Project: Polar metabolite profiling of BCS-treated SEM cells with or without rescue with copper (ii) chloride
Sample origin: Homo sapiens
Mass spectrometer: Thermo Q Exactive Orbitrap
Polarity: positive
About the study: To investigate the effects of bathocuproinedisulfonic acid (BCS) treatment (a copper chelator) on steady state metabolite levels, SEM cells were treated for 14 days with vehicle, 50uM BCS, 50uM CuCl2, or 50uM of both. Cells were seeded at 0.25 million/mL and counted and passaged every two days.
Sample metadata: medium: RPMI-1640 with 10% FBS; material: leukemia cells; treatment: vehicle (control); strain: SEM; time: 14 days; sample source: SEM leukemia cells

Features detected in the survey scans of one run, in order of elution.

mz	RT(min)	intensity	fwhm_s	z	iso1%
142.086	18.89	6.9e4	47	-	-
125.096	18.89	6.6e4	73	-	-
251.046	18.91	1.3e5	78	-	-
143.107	18.91	1.2e5	78	-	-
120.056	18.91	1.1e5	75	-	-
117.070	18.91	6.7e4	60	-	-
460.203	18.91	6.5e4	67	-	-
434.333	18.91	6.5e4	72	-	-
290.268	18.91	6.5e4	70	-	-
72.081	18.94	3.9e5	97	-	-
129.102	18.94	9.0e4	72	-	-
266.172	18.94	6.8e4	13	-	-
136.062	18.96	1.2e5	76	-	-
401.986	18.96	6.0e4	69	-	-
396.846	19.01	5.1e5	9	-	-
462.819	19.01	3.8e5	9	-	-
502.812	19.01	2.3e5	8	-	-
568.781	19.01	2.1e5	8	-	-
268.902	19.01	1.4e5	11	-	-
674.741	19.01	1.2e5	6	-	-
608.775	19.01	1.1e5	8	-	-
692.778	19.01	1.1e5	8	-	-
84.911	19.01	1.0e5	20	-	-
670.801	19.01	1.0e5	6	-	-
630.780	19.01	1.0e5	6	-	-
608.801	19.01	1.0e5	6	-	-
524.820	19.01	9.6e4	6	-	-
586.819	19.01	8.9e4	8	-	-
546.804	19.01	8.8e4	6	-	-
502.838	19.01	8.3e4	11	-	-
652.765	19.01	8.2e4	6	-	-
648.817	19.01	8.1e4	6	-	-
714.761	19.01	6.5e4	8	-	-
356.855	19.04	6.7e5	9	-	-
334.873	19.04	2.2e5	11	-	-
418.855	19.04	1.6e5	9	-	-
584.756	19.04	1.5e5	6	-	-
440.837	19.04	1.4e5	9	-	-
224.912	19.04	1.2e5	11	-	-
518.786	19.04	1.2e5	6	-	-
312.891	19.04	9.3e4	12	-	-
480.855	19.04	8.8e4	9	-	-
686.770	19.04	8.6e4	6	-	-
542.857	19.04	6.9e4	8	-	-
144.922	19.04	6.8e4	11	-	-
292.882	19.04	6.8e4	9	-	-
186.918	19.04	6.4e4	6	-	-
372.828	19.06	3.9e5	8	-	-
412.821	19.06	3.1e5	6	-	-
478.793	19.06	2.3e5	8	-	-
115.095	19.06	8.9e4	81	-	-
456.811	19.06	8.0e4	6	-	-
111.117	19.06	6.0e4	67	-	-
306.857	19.09	7.4e5	8	-	-
428.795	19.09	2.1e5	8	-	-
494.767	19.09	1.8e5	6	-	-
268.863	19.09	1.5e5	11	-	-
350.847	19.09	1.2e5	9	-	-
308.855	19.09	1.0e5	8	-	-
196.938	19.09	1.0e5	11	-	-
450.803	19.09	8.9e4	6	-	-
144.933	19.09	6.4e4	9	-	-
200.894	19.11	6.6e5	12	-	-
322.831	19.11	6.3e5	9	-	-
388.802	19.11	2.9e5	9	-	-
444.769	19.11	1.8e5	8	-	-
510.741	19.11	1.6e5	6	-	-
366.820	19.11	1.3e5	9	-	-
324.829	19.11	1.2e5	9	-	-
488.760	19.11	9.0e4	6	-	-
328.865	19.11	7.2e4	8	-	-
574.801	19.11	6.9e4	9	-	-
404.776	19.14	2.4e5	9	-	-
80.954	19.14	1.2e5	23	-	-
526.715	19.14	1.2e5	8	-	-
156.945	19.14	1.0e5	15	-	-
466.776	19.14	1.0e5	8	-	-
202.892	19.14	9.7e4	12	-	-
504.734	19.14	9.2e4	9	-	-
566.731	19.14	8.0e4	6	-	-
344.838	19.14	7.9e4	17	-	-
628.730	19.14	7.4e4	8	-	-
528.778	19.14	6.8e4	8	-	-
750.664	19.14	6.4e4	6	-	-
244.883	19.14	6.3e4	11	-	-
338.804	19.16	4.5e5	17	-	-
284.837	19.16	2.3e5	15	-	-
382.794	19.16	1.9e5	14	-	-
460.743	19.16	1.3e5	9	-	-
444.794	19.16	9.1e4	15	-	-
160.894	19.16	8.5e4	11	-	-
164.897	19.16	6.7e4	18	-	-
666.686	19.16	6.5e4	8	-	-
420.750	19.19	1.9e5	35	-	-
340.802	19.19	1.4e5	15	-	-
544.753	19.19	1.1e5	18	-	-
542.690	19.19	1.1e5	9	-	-
644.704	19.19	1.1e5	17	-	-
482.751	19.19	9.5e4	18	-	-
582.706	19.19	9.4e4	15	-	-
520.708	19.19	8.8e4	12	-	-
176.866	19.19	8.8e4	17	-	-
606.751	19.19	8.4e4	15	-	-
384.792	19.19	6.1e4	11	-	-
476.717	19.22	1.1e5	32	-	-
558.661	19.22	8.9e4	29	-	-
682.657	19.22	7.8e4	29	-	-
160.908	19.22	7.2e4	24	-	-
462.767	19.22	6.1e4	29	-	-
212.912	19.24	7.4e4	35	-	-
422.748	19.24	6.9e4	17	-	-
280.162	19.24	6.8e4	67	-	-
277.094	19.24	6.5e4	34	-	-
216.868	19.27	7.5e5	23	-	-
354.779	19.27	5.3e5	26	-	-
180.871	19.27	2.9e5	20	-	-
138.919	19.27	2.6e5	23	-	-
218.866	19.27	1.6e5	23	-	-
460.769	19.27	1.6e5	26	-	-
360.813	19.27	1.6e5	24	-	-
278.829	19.27	1.5e5	20	-	-
536.682	19.27	1.0e5	24	-	-
492.691	19.27	9.5e4	24	-	-
782.613	19.27	7.9e4	26	-	-
562.721	19.27	7.5e4	26	-	-
624.720	19.27	7.4e4	23	-	-
800.587	19.27	7.1e4	21	-	-
169.122	19.27	6.6e4	70	-	-
266.151	19.27	6.5e4	41	-	-
232.841	19.29	6.0e5	18	-	-
398.768	19.29	2.7e5	27	-	-
260.857	19.29	2.0e5	21	-	-
372.750	19.29	1.9e5	18	-	-
234.840	19.29	1.7e5	18	-	-
560.723	19.29	1.6e5	26	-	-
176.867	19.29	1.5e5	18	-	-
176.869	19.29	1.5e5	15	-	-
622.721	19.29	1.4e5	24	-	-
139.112	19.29	1.3e5	73	-	-
760.630	19.29	1.1e5	24	1	36
698.632	19.29	9.6e4	24	-	-
400.766	19.29	9.2e4	26	-	-
438.722	19.29	8.8e4	26	-	-
744.661	19.29	7.2e4	27	-	-
192.138	19.29	6.8e4	73	-	-
160.896	19.29	6.4e4	18	-	-
500.723	19.29	6.0e4	26	-	-
276.831	19.32	5.3e5	18	-	-
436.724	19.32	2.2e5	26	-	-
356.777	19.32	1.8e5	27	-	-
576.697	19.32	1.5e5	18	-	-
498.725	19.32	1.4e5	24	-	-
254.865	19.32	1.3e5	24	-	-
598.680	19.32	1.2e5	21	1	47
614.651	19.32	8.5e4	18	-	-
662.678	19.32	8.1e4	24	-	-
318.782	19.32	8.0e4	18	-	-
776.605	19.32	7.5e4	17	-	-
538.745	19.32	6.3e4	14	-	-
476.743	19.34	2.2e5	20	-	-
660.679	19.34	1.8e5	24	-	-
638.696	19.34	1.7e5	20	-	-
378.784	19.34	1.4e5	20	-	-
452.698	19.34	1.3e5	20	-	-
338.830	19.34	1.0e5	21	-	-
429.238	19.34	9.8e4	43	1	30
640.694	19.34	9.3e4	18	-	-
438.786	19.34	7.2e4	17	-	-
234.865	19.34	7.2e4	29	-	-
198.923	19.34	6.9e4	29	-	-
508.664	19.34	6.5e4	15	-	-
370.752	19.37	4.4e5	21	-	-
376.786	19.37	3.4e5	18	-	-
414.742	19.37	2.7e5	20	-	-
172.919	19.37	2.0e5	24	-	-
243.980	19.37	1.5e5	27	-	-
676.649	19.37	1.4e5	17	-	-
416.740	19.37	1.2e5	18	-	-
178.879	19.37	1.1e5	20	-	-
678.648	19.37	1.1e5	15	-	-
798.588	19.37	1.0e5	21	-	-
176.882	19.37	9.7e4	23	-	-
454.696	19.37	8.6e4	20	-	-
578.696	19.37	8.5e4	20	-	-
228.885	19.37	6.8e4	29	-	-
778.604	19.37	6.6e4	12	-	-
736.590	19.37	6.1e4	20	-	-
636.634	19.37	5.9e4	21	-	-
514.699	19.39	1.2e5	18	-	-
574.635	19.39	9.3e4	23	-	-
478.740	19.39	9.1e4	21	-	-
343.143	19.39	9.0e4	34	-	-
516.697	19.39	7.4e4	20	-	-
860.587	19.39	6.4e4	21	-	-
816.561	19.39	6.2e4	9	-	-
762.629	19.42	7.7e4	21	-	-
898.545	19.42	6.9e4	20	-	-
421.172	19.42	6.7e4	60	-	-
223.064	19.44	9.6e4	58	-	-
237.169	19.44	7.1e4	67	-	-
